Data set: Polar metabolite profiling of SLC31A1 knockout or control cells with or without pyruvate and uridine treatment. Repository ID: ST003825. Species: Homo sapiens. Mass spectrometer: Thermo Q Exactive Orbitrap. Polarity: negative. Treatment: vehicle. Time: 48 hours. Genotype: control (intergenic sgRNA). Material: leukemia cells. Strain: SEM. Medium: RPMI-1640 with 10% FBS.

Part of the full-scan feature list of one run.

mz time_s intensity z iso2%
286.916 1101 2.9e5 - -
594.748 1101 2.2e5 - -
302.891 1101 1.7e5 - -
391.842 1101 1.4e5 - -
490.781 1101 1.1e5 - -
379.834 1101 1.0e5 - -
488.783 1101 4.7e5 - -
184.930 1101 2.1e5 - -
269.901 1101 1.9e5 - -
782.662 1101 1.5e5 - -
493.785 1101 8.6e4 1 -
607.738 1101 7.8e4 - -
668.708 1103 7.4e4 - -
448.790 1103 8.8e5 - -
220.945 1103 3.1e5 - -
140.940 1103 3.0e5 - -
200.942 1103 1.9e5 - -
676.697 1103 1.6e5 - -
610.724 1103 1.2e5 - -
285.875 1103 9.7e4 - -
382.819 1104 9.1e5 - -
194.908 1104 5.7e5 - -
161.958 1104 4.6e5 - -
570.730 1104 2.5e5 - -
141.974 1104 1.4e5 - -
532.772 1104 8.9e4 - -
904.601 1104 7.9e4 - -
236.919 1104 7.3e4 - -
504.756 1106 2.4e5 - -
384.817 1106 1.9e5 - -
342.826 1106 1.2e6 1 -
358.800 1106 3.1e5 - -
180.952 1106 1.8e5 - -
450.788 1106 1.8e5 - -
304.870 1106 1.7e5 - -
112.988 1106 1.3e5 - -
196.906 1106 1.0e5 - -
74.968 1106 9.9e4 - -
548.746 1106 8.9e4 - -
301.907 1106 8.0e4 - -
160.950 1107 1.3e6 - -
72.970 1107 1.3e6 - -
276.854 1107 1.0e6 - -
222.886 1107 8.1e5 1 -
128.035 1107 6.2e5 - -
464.764 1107 3.7e5 1 -
398.793 1107 2.9e5 - -
238.859 1107 2.1e5 - -
278.852 1107 2.0e5 - -
692.671 1107 1.4e5 - -
292.828 1107 1.1e5 - -
586.704 1107 1.0e5 - -
200.904 1107 1.0e5 - -
520.730 1107 7.6e4 - -
198.906 1109 7.0e5 - -
154.916 1109 5.2e5 - -
119.002 1109 2.2e5 - -
97.984 1109 1.3e5 - -
156.952 1109 1.3e5 - -
798.636 1109 9.9e4 - -
360.798 1109 7.8e4 - -
440.803 1110 1.5e5 - -
480.738 1110 1.2e5 - -
320.844 1110 1.2e5 - -
236.861 1110 1.0e6 - -
344.824 1110 2.7e5 - -
466.762 1110 1.3e5 - -
400.791 1110 8.8e4 - -
80.965 1123 5.6e5 - -
872.654 1124 8.4e4 - -
363.860 1126 1.3e5 - -
705.717 1127 8.4e4 - -
644.747 1128 1.6e5 - -
562.801 1132 1.2e5 - -
383.857 1133 8.1e4 - -
400.869 1133 3.8e5 1 -
856.680 1133 1.0e5 - -
80.965 1135 5.6e5 - -
408.856 1135 1.5e5 1 -
636.761 1135 8.4e4 - -
734.738 1135 8.1e4 - -
355.873 1136 1.4e5 - -
750.715 1137 1.1e5 - -
367.883 1138 8.4e4 - -
628.774 1139 1.5e5 - -
440.861 1140 1.9e5 - -
375.869 1140 1.3e5 - -
506.832 1140 1.0e5 - -
347.886 1140 9.2e4 - -
603.773 1141 7.5e4 - -
840.707 1143 7.6e4 - -
111.009 1146 4.3e5 - -
99.009 1168 3.7e5 - -
89.024 1169 4.5e5 - -
101.024 1171 2.3e5 - -
112.988 1179 8.1e4 - -
89.024 1180 4.6e5 - -
257.982 1191 1.1e5 - -
275.013 1191 8.4e4 - -
364.992 1191 8.1e4 - -
99.009 1194 4.0e5 - -
257.982 1194 1.3e5 - -
362.993 1194 1.1e5 - -
111.009 1196 4.4e5 - -
